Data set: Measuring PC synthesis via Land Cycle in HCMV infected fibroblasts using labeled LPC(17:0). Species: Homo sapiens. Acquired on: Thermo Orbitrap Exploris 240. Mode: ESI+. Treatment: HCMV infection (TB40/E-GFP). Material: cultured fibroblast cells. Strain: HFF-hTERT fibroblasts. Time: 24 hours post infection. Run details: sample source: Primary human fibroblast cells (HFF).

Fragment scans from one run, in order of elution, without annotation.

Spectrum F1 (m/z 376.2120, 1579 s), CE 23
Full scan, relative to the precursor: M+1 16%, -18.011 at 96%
82.9081 ... 24%
88.9784 ... 36%
120.1379 ... 29%
131.1024 ... 26%
144.0927 ... 24%
188.7866 ... 25%
202.0779 ... 100%
274.0520 ... 28%

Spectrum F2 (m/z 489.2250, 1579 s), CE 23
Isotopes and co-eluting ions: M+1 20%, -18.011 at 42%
69.9455 ... 6%
77.0666 ... 6%
84.1028 ... 5%
174.0502 ... 5%
202.0777 ... 22%
285.8072 ... 5%
329.8287 ... 5%
379.9240 ... 5%
489.2255 ... 100%

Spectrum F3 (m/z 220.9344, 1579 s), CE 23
68.8958 ... 21%
70.9308 ... 23%
83.8687 ... 17%
90.9766 ... 89%
110.9198 ... 17%
112.1019 ... 15%
129.8958 ... 17%
165.0545 ... 23%
180.9974 ... 19%
202.0779 ... 100%

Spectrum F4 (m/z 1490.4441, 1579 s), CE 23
202.0780 ... 100%
318.3450 ... 21%
367.7042 ... 23%
377.9627 ... 23%
434.3501 ... 23%
574.4377 ... 22%
641.5726 ... 22%
736.5828 ... 25%
1161.9928 ... 26%

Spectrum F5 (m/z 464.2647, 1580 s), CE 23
69.9482 ... 19%
76.8797 ... 18%
173.1606 ... 22%
184.7743 ... 21%
202.0776 ... 100%
284.0624 ... 18%
346.7845 ... 20%
430.2334 ... 22%

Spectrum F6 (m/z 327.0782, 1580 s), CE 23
50.9302 ... 21%
71.9031 ... 23%
75.8851 ... 25%
198.8475 ... 25%
202.0779 ... 100%
247.8302 ... 24%
267.7246 ... 25%
296.8248 ... 23%
327.0787 ... 85%

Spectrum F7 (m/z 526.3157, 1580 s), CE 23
72.8950 ... 21%
83.8663 ... 21%
103.9033 ... 26%
109.9916 ... 21%
202.0780 ... 100%
203.0823 ... 22%
203.9998 ... 22%
231.1594 ... 24%
265.1007 ... 21%

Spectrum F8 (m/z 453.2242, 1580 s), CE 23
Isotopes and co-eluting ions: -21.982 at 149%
49.9989 ... 15%
158.8147 ... 20%
202.0780 ... 100%
376.7219 ... 19%
453.2238 ... 78%

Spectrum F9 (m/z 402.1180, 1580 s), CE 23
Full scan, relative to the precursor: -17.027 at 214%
61.8974 ... 17%
107.1020 ... 25%
113.0860 ... 16%
161.0635 ... 17%
202.0778 ... 100%
217.8977 ... 19%

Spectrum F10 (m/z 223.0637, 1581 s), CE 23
135.8400 ... 12%
202.0778 ... 50%
210.8277 ... 11%
223.0638 ... 100%

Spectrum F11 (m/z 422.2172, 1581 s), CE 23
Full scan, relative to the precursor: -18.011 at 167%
125.8898 ... 28%
129.0853 ... 25%
160.0560 ... 25%
202.0779 ... 100%
212.8159 ... 25%
300.3211 ... 26%
308.7047 ... 21%
320.2836 ... 22%
367.3763 ... 25%

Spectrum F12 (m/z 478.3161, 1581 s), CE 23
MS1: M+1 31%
115.0883 ... 23%
202.0777 ... 100%
203.0810 ... 32%
253.7771 ... 24%
371.3456 ... 25%
388.2338 ... 24%

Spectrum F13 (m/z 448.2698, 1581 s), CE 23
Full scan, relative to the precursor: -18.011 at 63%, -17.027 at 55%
157.9520 ... 20%
202.0775 ... 100%
213.0282 ... 21%
213.8876 ... 20%
221.9572 ... 22%
330.7205 ... 22%
414.0018 ... 21%

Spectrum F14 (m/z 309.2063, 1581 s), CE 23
146.9314 ... 23%
202.0782 ... 100%
203.0842 ... 27%
237.8300 ... 23%
239.9383 ... 23%
274.9847 ... 24%

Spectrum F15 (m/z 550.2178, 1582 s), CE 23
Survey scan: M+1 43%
106.0325 ... 16%
153.0512 ... 20%
155.8711 ... 19%
202.0773 ... 100%
318.3485 ... 17%
320.7912 ... 17%
474.4117 ... 15%
488.3656 ... 15%
489.3400 ... 15%

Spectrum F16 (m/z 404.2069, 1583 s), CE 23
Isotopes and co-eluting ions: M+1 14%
70.9594 ... 19%
143.8631 ... 21%
149.9091 ... 20%
187.9697 ... 18%
202.0777 ... 100%
209.0523 ... 22%
262.8813 ... 22%

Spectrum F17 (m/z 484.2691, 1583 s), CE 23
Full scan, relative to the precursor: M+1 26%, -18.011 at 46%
77.9873 ... 19%
121.1416 ... 19%
202.0780 ... 95%
264.1127 ... 22%
338.9832 ... 19%
467.3562 ... 33%
484.2745 ... 100%

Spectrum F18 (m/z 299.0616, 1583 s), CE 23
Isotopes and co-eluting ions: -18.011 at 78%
61.9544 ... 16%
74.9542 ... 17%
81.9866 ... 23%
154.0811 ... 18%
202.0773 ... 100%
208.2381 ... 20%
225.1279 ... 37%
264.1495 ... 19%
299.0625 ... 44%

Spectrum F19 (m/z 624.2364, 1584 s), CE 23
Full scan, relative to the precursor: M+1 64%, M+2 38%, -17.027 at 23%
88.9781 ... 23%
90.8863 ... 22%
202.0775 ... 100%
246.2591 ... 21%
295.1021 ... 26%
307.0149 ... 21%
328.2126 ... 23%
380.8107 ... 23%
539.9660 ... 23%
554.8732 ... 27%

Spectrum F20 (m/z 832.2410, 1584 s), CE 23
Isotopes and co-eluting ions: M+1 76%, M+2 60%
202.0779 ... 29%
221.0848 ... 11%
239.0955 ... 16%
264.8704 ... 7%
280.8643 ... 6%
281.0525 ... 11%
299.0623 ... 29%
355.0702 ... 100%
359.0283 ... 8%
415.0371 ... 11%
429.0891 ... 15%
499.1611 ... 6%
544.5643 ... 7%
652.1578 ... 6%
781.2109 ... 6%

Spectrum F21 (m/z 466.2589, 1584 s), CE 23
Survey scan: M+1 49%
158.1612 ... 18%
160.8650 ... 17%
170.1571 ... 17%
202.0777 ... 100%
219.1161 ... 21%
225.1960 ... 17%
253.0806 ... 20%
305.6690 ... 16%
448.3293 ... 16%

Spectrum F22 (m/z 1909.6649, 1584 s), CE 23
202.0779 ... 100%
202.0890 ... 22%
451.0990 ... 25%
512.9114 ... 25%
618.3596 ... 24%
873.2053 ... 25%
1039.6638 ... 32%
1251.9717 ... 25%
1390.9719 ... 30%
1767.5618 ... 27%
1794.9171 ... 29%
1798.6182 ... 26%

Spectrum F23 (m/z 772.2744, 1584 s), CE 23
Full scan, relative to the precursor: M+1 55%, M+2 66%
148.8437 ... 14%
202.0776 ... 100%
203.0851 ... 15%
420.1230 ... 16%
434.7615 ... 16%

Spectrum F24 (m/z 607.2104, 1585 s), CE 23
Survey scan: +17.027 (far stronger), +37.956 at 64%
101.9736 ... 30%
137.8232 ... 28%
202.0779 ... 100%
205.2013 ... 29%
386.0890 ... 27%
397.9789 ... 30%
538.0510 ... 30%
589.2919 ... 30%

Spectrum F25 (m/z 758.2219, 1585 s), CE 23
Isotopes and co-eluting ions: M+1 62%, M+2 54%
121.9261 ... 4%
149.0450 ... 7%
167.0557 ... 7%
202.0781 ... 19%
216.1955 ... 5%
221.0848 ... 17%
225.0429 ... 8%
239.0947 ... 23%
281.0516 ... 33%
295.1037 ... 9%
299.0616 ... 100%
341.0189 ... 10%
355.0695 ... 38%
359.0288 ... 34%
385.8380 ... 4%
415.0374 ... 38%
424.7301 ... 5%
429.0885 ... 61%
503.1070 ... 48%
689.1486 ... 4%
739.0809 ... 5%
758.2222 ... 7%

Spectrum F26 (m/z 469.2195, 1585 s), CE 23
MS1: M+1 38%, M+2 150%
61.0101 ... 13%
94.8948 ... 13%
202.0777 ... 46%
366.9590 ... 12%
399.2506 ... 13%
465.4471 ... 12%
469.2187 ... 100%

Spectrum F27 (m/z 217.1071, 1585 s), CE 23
149.1099 ... 13%
155.0703 ... 25%
191.1215 ... 14%
202.0777 ... 89%
217.1069 ... 100%

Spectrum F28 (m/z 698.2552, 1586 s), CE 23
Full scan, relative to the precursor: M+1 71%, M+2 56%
202.0779 ... 100%
221.0843 ... 72%
224.2294 ... 24%
225.0438 ... 29%
295.1034 ... 71%
299.0623 ... 37%
369.1225 ... 38%
374.7285 ... 27%
409.4074 ... 26%
456.8157 ... 25%
678.1508 ... 30%

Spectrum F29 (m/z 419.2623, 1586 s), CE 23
56.9624 ... 21%
71.9369 ... 19%
113.0238 ... 19%
172.1627 ... 18%
202.0779 ... 100%
203.0826 ... 20%
261.3198 ... 24%
375.9364 ... 20%

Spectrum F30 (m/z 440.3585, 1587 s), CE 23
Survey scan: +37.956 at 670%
59.9889 ... 23%
89.0592 ... 25%
202.0781 ... 100%
203.0819 ... 36%
349.2289 ... 22%
365.0041 ... 26%
381.0805 ... 31%

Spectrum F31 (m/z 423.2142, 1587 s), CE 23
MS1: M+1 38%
121.8500 ... 3%
148.0449 ... 3%
202.0781 ... 16%
423.2144 ... 100%

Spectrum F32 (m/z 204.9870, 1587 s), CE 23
45.9961 ... 14%
72.9075 ... 13%
88.9782 ... 16%
202.0778 ... 97%
204.9871 ... 100%

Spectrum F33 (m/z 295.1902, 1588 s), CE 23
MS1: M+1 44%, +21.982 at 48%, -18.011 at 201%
52.9458 ... 24%
81.8751 ... 24%
90.0747 ... 26%
96.0622 ... 29%
202.0780 ... 100%
295.1903 ... 53%

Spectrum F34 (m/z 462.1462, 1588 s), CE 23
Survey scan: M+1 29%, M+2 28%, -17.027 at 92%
86.8894 ... 25%
105.1116 ... 22%
105.9478 ... 23%
142.0241 ... 25%
176.8093 ... 27%
184.8255 ... 24%
202.0782 ... 100%
439.2149 ... 26%

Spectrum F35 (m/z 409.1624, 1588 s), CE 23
90.9142 ... 9%
154.8603 ... 8%
202.0781 ... 36%
214.1333 ... 9%
220.2791 ... 8%
246.2611 ... 9%
402.1642 ... 8%
409.1618 ... 100%

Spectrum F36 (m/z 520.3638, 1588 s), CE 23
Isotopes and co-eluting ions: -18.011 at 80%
89.0458 ... 20%
142.9812 ... 22%
149.9157 ... 19%
202.0780 ... 100%
203.0816 ... 22%
262.0616 ... 19%
361.2368 ... 20%
419.7112 ... 23%
445.4808 ... 24%
475.5104 ... 20%

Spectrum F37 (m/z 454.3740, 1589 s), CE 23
51.9303 ... 16%
52.0456 ... 16%
54.8938 ... 16%
202.0780 ... 100%
241.1939 ... 18%
347.3242 ... 16%

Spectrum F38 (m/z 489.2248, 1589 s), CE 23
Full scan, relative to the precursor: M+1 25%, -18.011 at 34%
65.9988 ... 2%
84.9898 ... 2%
145.0432 ... 2%
198.2107 ... 3%
202.0782 ... 9%
203.0808 ... 3%
208.1103 ... 2%
230.9799 ... 2%
242.2303 ... 2%
329.1846 ... 2%
334.3182 ... 2%
398.1666 ... 2%
418.9950 ... 3%
489.2254 ... 100%

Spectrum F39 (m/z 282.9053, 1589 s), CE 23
65.8831 ... 23%
100.9545 ... 21%
202.0776 ... 100%

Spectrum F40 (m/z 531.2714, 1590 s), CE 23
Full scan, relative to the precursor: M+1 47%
90.9587 ... 7%
95.8555 ... 7%
182.1208 ... 8%
202.0779 ... 33%
208.1751 ... 7%
278.7547 ... 7%
512.0325 ... 8%
531.2726 ... 100%

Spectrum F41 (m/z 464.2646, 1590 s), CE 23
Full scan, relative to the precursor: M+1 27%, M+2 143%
92.0512 ... 20%
99.9306 ... 22%
101.9517 ... 19%
104.9483 ... 20%
188.8299 ... 25%
192.9669 ... 19%
202.0781 ... 100%
282.1100 ... 21%
358.6958 ... 23%
371.8750 ... 19%
409.2775 ... 20%

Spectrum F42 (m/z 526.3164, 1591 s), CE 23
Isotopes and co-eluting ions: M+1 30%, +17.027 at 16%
62.0533 ... 24%
202.0778 ... 100%
211.9439 ... 24%
327.2010 ... 56%
372.2717 ... 26%

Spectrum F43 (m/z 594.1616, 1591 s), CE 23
136.9436 ... 28%
173.9737 ... 25%
202.0780 ... 100%
278.0891 ... 29%
284.7946 ... 26%
404.8661 ... 30%

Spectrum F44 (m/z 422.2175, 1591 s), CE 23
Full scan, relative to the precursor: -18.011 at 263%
51.9693 ... 22%
85.9332 ... 26%
168.9522 ... 25%
185.0568 ... 20%
194.8366 ... 23%
198.8884 ... 22%
202.0781 ... 100%
232.1251 ... 21%
408.9756 ... 19%

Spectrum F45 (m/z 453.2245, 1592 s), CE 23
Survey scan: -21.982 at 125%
57.9826 ... 7%
180.0970 ... 6%
181.8232 ... 7%
202.0779 ... 26%
273.7985 ... 7%
313.7818 ... 8%
365.6672 ... 8%
433.1660 ... 9%
453.2242 ... 100%

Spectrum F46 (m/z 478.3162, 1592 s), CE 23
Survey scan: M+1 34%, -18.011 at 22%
108.8457 ... 21%
158.8765 ... 18%
202.0776 ... 100%
471.9096 ... 22%

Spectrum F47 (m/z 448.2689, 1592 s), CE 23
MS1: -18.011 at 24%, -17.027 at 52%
60.8986 ... 19%
107.0679 ... 17%
142.1381 ... 18%
195.7874 ... 17%
202.0783 ... 100%
212.8658 ... 17%
231.9951 ... 19%
299.2408 ... 19%
415.7275 ... 24%

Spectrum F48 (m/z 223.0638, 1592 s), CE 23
57.0082 ... 8%
75.9600 ... 6%
80.8768 ... 7%
103.8975 ... 6%
130.1158 ... 7%
150.1794 ... 7%
170.8235 ... 6%
202.0779 ... 34%
212.8759 ... 8%
220.8342 ... 8%
223.0637 ... 100%

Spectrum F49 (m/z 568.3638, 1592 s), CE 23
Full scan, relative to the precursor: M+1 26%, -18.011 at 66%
64.9213 ... 22%
99.9145 ... 20%
202.0775 ... 100%
223.2642 ... 20%
287.7780 ... 19%

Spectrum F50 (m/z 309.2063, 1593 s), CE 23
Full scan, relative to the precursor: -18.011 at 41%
52.3865 ... 19%
56.9046 ... 18%
58.5974 ... 18%
95.2921 ... 21%
144.3772 ... 22%
168.3352 ... 20%
202.0779 ... 100%
309.2055 ... 45%

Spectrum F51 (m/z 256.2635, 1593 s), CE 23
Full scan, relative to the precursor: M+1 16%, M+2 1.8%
202.0778 ... 1%
256.2634 ... 100%

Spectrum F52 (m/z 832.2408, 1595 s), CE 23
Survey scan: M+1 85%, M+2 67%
133.0860 ... 8%
202.0780 ... 30%
221.0848 ... 16%
239.0952 ... 14%
281.0520 ... 10%
299.0626 ... 26%
353.9393 ... 6%
355.0704 ... 100%
359.0270 ... 8%
429.0891 ... 12%
470.4902 ... 8%
737.7839 ... 8%

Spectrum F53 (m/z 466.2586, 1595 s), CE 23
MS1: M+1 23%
50.5503 ... 23%
51.1017 ... 20%
54.2360 ... 25%
72.6350 ... 22%
103.1532 ... 27%
104.7256 ... 21%
120.5839 ... 21%
167.3743 ... 24%
201.3155 ... 21%
202.0782 ... 100%
390.0985 ... 25%

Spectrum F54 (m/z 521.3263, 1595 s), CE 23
80.1095 ... 22%
139.9439 ... 25%
156.0543 ... 21%
159.1226 ... 25%
202.0780 ... 100%
203.0830 ... 22%
348.0754 ... 25%
353.8119 ... 25%

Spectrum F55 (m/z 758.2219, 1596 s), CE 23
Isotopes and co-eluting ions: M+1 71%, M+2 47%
80.9479 ... 4%
149.0452 ... 10%
167.0556 ... 8%
184.0736 ... 12%
202.0778 ... 18%
221.0849 ... 9%
225.0437 ... 8%
239.0953 ... 16%
281.0513 ... 29%
295.1040 ... 10%
299.0618 ... 100%
300.0637 ... 5%
341.0183 ... 7%
355.0702 ... 40%
359.0292 ... 32%
369.1263 ... 4%
415.0376 ... 30%
429.0889 ... 63%
429.1238 ... 5%
503.1074 ... 55%
571.1221 ... 4%
758.2196 ... 10%

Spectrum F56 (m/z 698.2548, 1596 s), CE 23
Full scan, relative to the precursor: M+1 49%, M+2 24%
88.9781 ... 24%
190.8572 ... 23%
202.0782 ... 100%
221.0846 ... 38%
225.0441 ... 30%
229.0649 ... 26%
239.0947 ... 48%
269.7208 ... 26%
295.1034 ... 73%
369.1223 ... 45%
374.8530 ... 27%
392.2298 ... 26%
413.3100 ... 24%
414.0522 ... 24%
474.5726 ... 24%
474.8565 ... 29%

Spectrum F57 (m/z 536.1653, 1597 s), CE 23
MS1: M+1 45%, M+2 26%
64.0259 ... 19%
105.0703 ... 24%
154.1539 ... 22%
202.0779 ... 97%
203.0838 ... 23%
220.1476 ... 22%
281.0521 ... 27%
299.0619 ... 100%
365.3158 ... 20%
460.7330 ... 26%
495.3795 ... 20%
503.1093 ... 41%

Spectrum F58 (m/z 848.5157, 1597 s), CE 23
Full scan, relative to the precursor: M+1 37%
89.0600 ... 30%
105.0701 ... 27%
133.0861 ... 73%
202.0785 ... 100%
225.1277 ... 31%
228.1728 ... 28%
315.8473 ... 27%
506.6747 ... 29%
831.4932 ... 34%

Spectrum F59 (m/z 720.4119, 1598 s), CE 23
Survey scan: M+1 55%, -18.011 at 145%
94.9253 ... 19%
139.1599 ... 22%
147.8213 ... 21%
184.0739 ... 48%
202.0769 ... 100%
284.0910 ... 21%

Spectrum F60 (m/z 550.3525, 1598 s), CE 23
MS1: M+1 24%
77.0066 ... 19%
180.8656 ... 18%
202.0778 ... 100%
236.9266 ... 20%
316.3224 ... 18%
375.0754 ... 21%
490.4760 ... 21%

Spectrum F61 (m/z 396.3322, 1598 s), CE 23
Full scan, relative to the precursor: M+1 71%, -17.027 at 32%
52.0568 ... 21%
59.0141 ... 20%
126.8373 ... 22%
202.0776 ... 100%
313.2827 ... 24%

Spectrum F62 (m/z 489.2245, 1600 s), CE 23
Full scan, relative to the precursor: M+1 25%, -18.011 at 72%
127.8937 ... 3%
202.0780 ... 12%
243.9992 ... 3%
258.1842 ... 3%
489.2255 ... 100%

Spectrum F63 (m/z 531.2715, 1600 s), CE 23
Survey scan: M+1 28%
176.9979 ... 4%
202.0779 ... 14%
247.7426 ... 4%
531.2713 ... 100%
